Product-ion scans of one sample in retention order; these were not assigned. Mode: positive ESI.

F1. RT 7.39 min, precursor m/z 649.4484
n	mass/charge	intensity
1	649.4509	100
2	505.2285	22
3	592.2598	15
4	506.2311	5
5	593.2624	4
6	164.9279	3
7	579.2727	3
8	466.2408	2

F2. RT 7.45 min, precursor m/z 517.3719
n	mass/charge	intensity
1	517.3702	100
2	184.0736	10
3	459.2467	6
4	104.1053	4
5	475.2813	3
6	146.9817	3

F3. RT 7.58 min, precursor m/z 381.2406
n	mass/charge	intensity
1	381.2397	100
2	131.0862	36
3	185.1314	26
4	146.0957	24
5	175.1456	22
6	160.1134	20
7	175.1097	19

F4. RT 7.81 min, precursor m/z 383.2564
n	mass/charge	intensity
1	383.2571	100
2	133.0999	30
3	117.0714	28
4	173.1339	24
5	84.0812	23

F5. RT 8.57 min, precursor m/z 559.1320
n	mass/charge	intensity
1	559.1321	100
2	486.4298	11
3	487.4387	9
4	465.2339	6
5	377.2413	5

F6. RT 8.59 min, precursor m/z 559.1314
n	mass/charge	intensity
1	559.1309	100
2	123.1165	6
3	158.9625	6
4	226.9514	6
5	184.8898	5
6	184.0748	4
7	225.0700	4
8	359.0670	4

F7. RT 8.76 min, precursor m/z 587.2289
n	mass/charge	intensity
1	587.2302	100
2	513.2267	24
3	483.2176	24
4	543.2407	21
5	511.2121	21
6	485.2362	19
7	527.2106	17
8	529.2249	16
9	545.2519	12
10	482.2028	9
11	184.8895	8
12	457.2309	7
13	484.2234	7
14	499.2039	7
15	558.0139	6
16	486.2397	6
17	381.2934	6
18	546.2539	5
19	544.2433	5
20	501.2306	5
21	184.0695	5

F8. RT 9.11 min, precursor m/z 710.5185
n	mass/charge	intensity
1	710.5187	100
2	530.4593	4

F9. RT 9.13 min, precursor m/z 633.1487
n	mass/charge	intensity
1	633.1523	100
2	329.2466	6
3	223.0676	6
4	264.2727	5
5	285.0150	5
6	226.8790	5
7	145.0473	4
8	463.2244	4

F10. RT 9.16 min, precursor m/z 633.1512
n	mass/charge	intensity
1	633.1508	100
2	184.8876	5
3	346.7893	4
4	145.0497	3
5	127.0363	3
6	357.0652	2
7	307.0798	2

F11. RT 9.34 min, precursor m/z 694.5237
n	mass/charge	intensity
1	694.5226	100
2	184.0737	31
3	184.8865	7
4	352.8003	5
5	185.0772	5

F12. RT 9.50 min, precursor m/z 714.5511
n	mass/charge	intensity
1	264.2696	100
2	516.4774	33
3	534.4930	20
4	265.2729	20
5	252.2690	19
6	282.2801	15
7	504.4822	13
8	517.4795	13
9	535.4911	9
10	290.2853	8
11	505.4790	6
12	518.4914	6
13	253.2737	5
14	696.5470	5
15	270.2402	4
16	711.6274	4
17	278.2881	3
18	697.5506	3
19	284.8151	3
20	536.5063	3
21	285.8136	3
22	266.2805	3

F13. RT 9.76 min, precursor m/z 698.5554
n	mass/charge	intensity
1	264.2701	100
2	282.2788	18
3	265.2729	15
4	518.4908	14
5	252.2701	14
6	290.2852	12
7	680.5513	11
8	500.4839	11
9	519.4949	10
10	184.8864	6
11	681.5411	5
12	355.0731	5
13	226.9516	4
14	191.9045	4
15	266.2715	4
16	190.9015	4
17	284.8145	3
18	347.1077	3
19	599.4901	3

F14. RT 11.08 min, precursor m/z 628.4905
n	mass/charge	intensity
1	560.5024	100
2	561.5078	40
3	158.9647	27
4	226.9522	25
5	90.9758	13
6	562.5085	6
7	218.9218	5
8	200.9544	5
9	216.9213	4
10	625.2986	4
11	626.3167	3
12	559.4940	2
13	222.9764	2

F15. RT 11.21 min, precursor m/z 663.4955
n	mass/charge	intensity
1	663.4943	100
2	226.9521	41
3	598.5184	16
4	158.9635	14
5	599.5212	9
6	313.2742	8
7	90.9765	7
8	351.2272	7
9	661.3571	3
10	227.9577	3
11	407.2654	3
12	362.9265	2
13	294.9377	2
14	252.9643	2
15	123.0417	2
16	314.2835	2

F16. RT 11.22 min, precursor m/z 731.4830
n	mass/charge	intensity
1	663.4955	100
2	664.4980	49
3	226.9509	16
4	665.5023	11
5	158.9635	5
6	598.5180	5
7	351.2278	3
8	407.2568	3
9	313.2767	2
10	352.2316	2
11	90.9759	2
12	599.5152	2
13	729.5837	1
14	430.9128	1

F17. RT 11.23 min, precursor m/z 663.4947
n	mass/charge	intensity
1	663.4951	100
2	598.5179	36
3	226.9527	31
4	158.9644	21
5	599.5223	12
6	313.2739	9
7	90.9757	6
8	407.2593	6
9	351.2243	5
10	385.2808	4
11	408.2599	3
12	163.0720	2
13	200.9517	2

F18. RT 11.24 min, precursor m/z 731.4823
n	mass/charge	intensity
1	663.4963	100
2	664.4984	47
3	226.9525	24
4	665.5041	14
5	598.5223	9
6	158.9643	7
7	90.9760	3
8	351.2316	3
9	362.9252	3
10	313.2716	2
11	599.5220	2
12	666.5027	2
13	408.2606	2
14	407.2580	1
15	385.2759	1
16	294.9397	1
17	729.4934	1

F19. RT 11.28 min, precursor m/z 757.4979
n	mass/charge	intensity
1	689.5132	100
2	226.9519	69
3	690.5128	35
4	216.9244	23
5	158.9640	22
6	691.5248	13
7	352.8981	13
8	420.8856	12
9	218.9218	11
10	284.9120	8
11	90.9752	8
12	692.5193	7
13	354.8945	6
14	362.9281	5

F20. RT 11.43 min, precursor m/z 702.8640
n	mass/charge	intensity
1	226.9524	100
2	639.4971	45
3	158.9650	27
4	362.9275	14
5	640.4979	7
6	227.9565	7
7	294.9391	6
8	430.9125	6
9	90.9763	5
10	200.9544	3
11	228.9587	2
12	327.2289	2
13	313.2706	2
14	383.2537	2
15	363.9256	2
16	298.0258	1
17	699.5649	1
18	497.2599	1
19	162.0560	1

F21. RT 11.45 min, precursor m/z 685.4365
n	mass/charge	intensity
1	685.4362	100

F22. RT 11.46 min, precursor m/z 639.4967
n	mass/charge	intensity
1	639.4967	100
2	264.2697	28
3	200.9523	11
4	226.9523	9
5	313.2719	6
6	282.2800	4
7	265.2693	4
8	383.2512	4
9	574.5138	3
10	361.2694	3
11	252.2699	2
12	158.9645	2
13	327.2310	2
14	575.5366	2

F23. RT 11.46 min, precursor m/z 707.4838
n	mass/charge	intensity
1	639.4949	100
2	640.4995	44
3	607.3923	33
4	551.3286	25
5	495.2683	21
6	663.4547	20
7	641.5010	10
8	200.9526	10
9	608.3949	9
10	552.3345	9
11	664.4568	8
12	496.2689	7
13	226.9512	7
14	439.2060	3
15	90.9772	3
16	336.9303	3
17	313.2700	2
18	383.2550	2
19	665.4525	2
20	609.3997	2
21	361.2847	2
22	440.2061	2

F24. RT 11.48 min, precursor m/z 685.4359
n	mass/charge	intensity
1	685.4356	100

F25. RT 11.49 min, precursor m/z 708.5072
n	mass/charge	intensity
1	639.4951	100
2	495.2673	74
3	551.3290	70
4	607.3912	59
5	663.4527	59
6	608.3955	38
7	200.9525	38
8	640.4984	32
9	664.4595	32
10	552.3358	27
11	496.2681	25
12	226.9522	23
13	439.2072	11
14	90.9762	10
15	336.9289	10
16	641.5002	10
17	705.4720	9
18	553.3393	7
19	609.3915	7
20	158.9647	6
21	440.2081	6
22	497.2823	5

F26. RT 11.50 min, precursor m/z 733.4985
n	mass/charge	intensity
1	665.5126	100
2	226.9524	79
3	666.5154	48
4	158.9634	24
5	667.5171	11
6	362.9293	8
7	90.9763	5
8	294.9380	5
9	664.5690	3
10	227.9604	3
11	689.4493	2
12	663.4954	2
13	668.5108	2
14	607.3979	2
15	292.9578	2

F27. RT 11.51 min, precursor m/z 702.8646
n	mass/charge	intensity
1	226.9525	100
2	158.9638	24
3	362.9271	15
4	639.4952	9
5	294.9425	6
6	90.9759	5
7	200.9532	4
8	430.9158	4
9	227.9539	4
10	640.4990	2
11	363.9336	2
12	162.0494	2
13	607.3871	1
14	228.9598	1
15	495.2675	1

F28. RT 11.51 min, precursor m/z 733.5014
n	mass/charge	intensity
1	226.9521	100
2	665.5118	74
3	666.5142	38
4	158.9635	18
5	667.5208	11
6	362.9248	10
7	90.9751	6
8	430.9143	3
9	324.9009	2

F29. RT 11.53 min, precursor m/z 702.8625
n	mass/charge	intensity
1	226.9523	100
2	158.9646	27
3	639.4947	15
4	362.9286	12
5	90.9761	9
6	227.9577	5
7	294.9395	4
8	430.9136	4
9	551.3303	3
10	495.2717	3
11	607.3953	3
12	200.9518	2
13	640.5028	2
14	699.5971	2
15	296.0119	1
16	298.0258	1
17	230.9853	1
18	228.9576	1

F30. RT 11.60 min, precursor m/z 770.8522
n	mass/charge	intensity
1	226.9516	100
2	362.9263	23
3	158.9641	14
4	430.9156	14
5	294.9387	9
6	227.9560	5
7	90.9753	3
8	200.9527	2
9	703.5307	2
10	498.9012	2
11	363.9300	2
12	228.9561	1
13	431.9181	1

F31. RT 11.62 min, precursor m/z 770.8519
n	mass/charge	intensity
1	226.9519	100
2	362.9266	28
3	158.9635	21
4	430.9147	9
5	294.9406	8
6	227.9536	4
7	90.9742	4
8	703.5241	3
9	363.9283	2
10	498.9022	2
11	228.9565	2
12	298.0281	1

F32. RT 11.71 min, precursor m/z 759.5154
n	mass/charge	intensity
1	691.5272	100
2	692.5312	52
3	226.9516	18
4	693.5356	15
5	216.9243	9
6	352.8959	4
7	200.9515	4
8	158.9631	3
9	420.8855	3
10	694.5340	3
11	690.5178	3
12	90.9755	2
13	673.4926	2
14	218.9213	2
15	689.5065	2
16	690.5775	2
17	284.9044	1
18	472.9036	1

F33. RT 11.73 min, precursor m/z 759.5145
n	mass/charge	intensity
1	691.5276	100
2	226.9521	60
3	692.5281	41
4	216.9222	21
5	158.9644	19
6	352.8983	17
7	693.5316	15
8	420.8867	13
9	200.9535	10
10	362.9299	8
11	90.9768	7
12	757.3841	5
13	218.9193	5
14	227.9540	4
15	159.9673	4
16	284.9572	4
17	351.2260	4

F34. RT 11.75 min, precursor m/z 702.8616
n	mass/charge	intensity
1	226.9522	100
2	158.9643	20
3	362.9279	15
4	294.9388	6
5	430.9131	6
6	90.9763	6
7	227.9552	3
8	228.9558	2
9	363.9328	2
10	159.9683	1

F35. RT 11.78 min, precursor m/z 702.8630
n	mass/charge	intensity
1	226.9523	100
2	158.9642	31
3	362.9274	13
4	90.9765	7
5	430.9152	5
6	294.9402	5
7	227.9553	3
8	228.9544	1

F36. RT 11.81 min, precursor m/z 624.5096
n	mass/charge	intensity
1	622.0297	100
2	540.0074	15
3	226.9523	8
4	477.9920	6
5	624.5030	5
6	393.9729	4
7	558.0258	4
8	158.9635	4
9	216.9245	4
10	541.0103	3
11	413.9739	2
12	331.9539	2
13	90.9775	2
14	455.9867	2
15	621.9576	2
16	475.9842	1
17	415.9771	1
18	218.9227	1
19	287.9503	1
20	477.0015	1
21	329.9641	1
22	352.9429	1

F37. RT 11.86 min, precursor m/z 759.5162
n	mass/charge	intensity
1	691.5282	100
2	692.5302	47
3	693.5334	11
4	226.9525	8
5	351.2310	4
6	341.3047	4
7	216.9242	4
8	694.5355	3
9	407.2554	2
10	158.9645	2
11	90.9769	2
12	385.2794	2
13	420.8867	1
14	352.9024	1

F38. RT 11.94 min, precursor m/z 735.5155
n	mass/charge	intensity
1	667.5267	100
2	226.9518	72
3	668.5301	44
4	158.9645	12
5	669.5371	10
6	90.9757	9
7	430.9158	7
8	362.9282	6
9	665.5110	4
10	227.9511	3
11	294.9395	3
12	670.5370	2
13	691.5140	2
14	411.2810	2

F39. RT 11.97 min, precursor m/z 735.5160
n	mass/charge	intensity
1	667.5269	100
2	668.5300	51
3	226.9520	47
4	158.9656	15
5	669.5335	11
6	362.9295	7
7	90.9762	6
8	665.5148	4
9	227.9543	3
10	294.9406	3
11	329.2433	3
12	666.5132	2
13	670.5404	1
14	673.4970	1
15	692.5121	1

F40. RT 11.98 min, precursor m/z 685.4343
n	mass/charge	intensity
1	685.4320	100
2	226.9515	23
3	158.9642	12
4	682.5775	7
5	614.5477	7
6	683.6266	5

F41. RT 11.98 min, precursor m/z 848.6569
n	mass/charge	intensity
1	848.6586	100
2	226.9541	8
3	846.6384	2
4	362.9285	2
5	347.0982	1
6	158.9665	1

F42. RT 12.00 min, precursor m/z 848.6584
n	mass/charge	intensity
1	848.6585	100
2	226.9523	5
3	846.6394	2
4	430.9152	2
5	158.9631	2
6	362.9247	1

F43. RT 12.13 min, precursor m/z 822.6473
n	mass/charge	intensity
1	822.6429	100
2	226.9520	21
3	264.2695	11
4	158.9649	8
5	252.2677	4
6	667.5308	4

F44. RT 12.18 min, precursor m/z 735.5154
n	mass/charge	intensity
1	667.5275	100
2	668.5308	47
3	669.5339	11
4	226.9523	6
5	90.9760	3
6	341.3039	2
7	158.9648	2
8	670.5394	2
9	383.2571	2
10	327.2296	2

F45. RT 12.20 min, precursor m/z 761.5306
n	mass/charge	intensity
1	693.5443	100
2	694.5449	46
3	695.5521	11
4	226.9539	8
5	158.9640	3
6	90.9748	3
7	216.9207	2
8	341.3081	2
9	362.9365	2
10	409.2669	2
11	692.5369	2
12	696.5518	2

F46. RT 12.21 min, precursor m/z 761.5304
n	mass/charge	intensity
1	693.5447	100
2	694.5444	61
3	695.5437	18
4	226.9518	17
5	352.8975	6
6	158.9651	4
7	362.9360	4
8	90.9767	3
9	354.8907	3
10	341.3061	3
11	690.5870	3
12	691.6282	3
13	488.8825	3
14	409.2764	2

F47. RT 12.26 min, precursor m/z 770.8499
n	mass/charge	intensity
1	226.9518	100
2	362.9275	20
3	430.9134	14
4	158.9649	10
5	90.9757	6
6	294.9397	6
7	227.9565	4
8	705.5452	3
9	200.9526	2
10	363.9291	2
11	431.9169	2
12	432.9195	1
13	498.9008	1
14	706.5327	1

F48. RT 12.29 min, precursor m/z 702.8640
n	mass/charge	intensity
1	226.9520	100
2	158.9644	25
3	362.9262	17
4	90.9761	8
5	430.9145	5
6	294.9394	5
7	227.9547	4
8	228.9578	2
9	197.0822	1

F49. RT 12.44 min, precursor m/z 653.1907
n	mass/charge	intensity
1	653.1898	100
2	226.9520	42
3	200.9535	32
4	347.0939	30
5	158.9631	16
6	336.9261	13
7	174.9515	9
8	310.9278	8
9	378.9137	7
10	329.0850	6
11	242.9413	5
12	404.9159	5
13	90.9760	5
14	362.9276	4
15	430.9194	4
16	540.8878	3
17	447.1593	3
18	294.9412	3
19	243.9406	3
20	472.9053	2
21	394.8782	2
22	420.9026	2

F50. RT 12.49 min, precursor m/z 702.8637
n	mass/charge	intensity
1	226.9525	100
2	158.9645	22
3	362.9277	14
4	430.9136	6
5	90.9760	5
6	294.9402	5
7	227.9565	4

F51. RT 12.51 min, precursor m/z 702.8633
n	mass/charge	intensity
1	226.9524	100
2	158.9642	25
3	362.9275	14
4	90.9765	8
5	430.9148	5
6	294.9403	4
7	227.9567	2
8	363.9308	1
9	291.9100	1

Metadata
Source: Kyphosus vaigiensis
Mass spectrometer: maXis
Preparation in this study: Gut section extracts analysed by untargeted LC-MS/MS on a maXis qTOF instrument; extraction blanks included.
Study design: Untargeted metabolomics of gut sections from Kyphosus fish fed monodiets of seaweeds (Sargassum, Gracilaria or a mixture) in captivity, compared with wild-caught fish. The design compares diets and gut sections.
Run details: setting: farmed; treatment: mixed Sargassum and Gracilaria diet; material: pyloric caeca
Study: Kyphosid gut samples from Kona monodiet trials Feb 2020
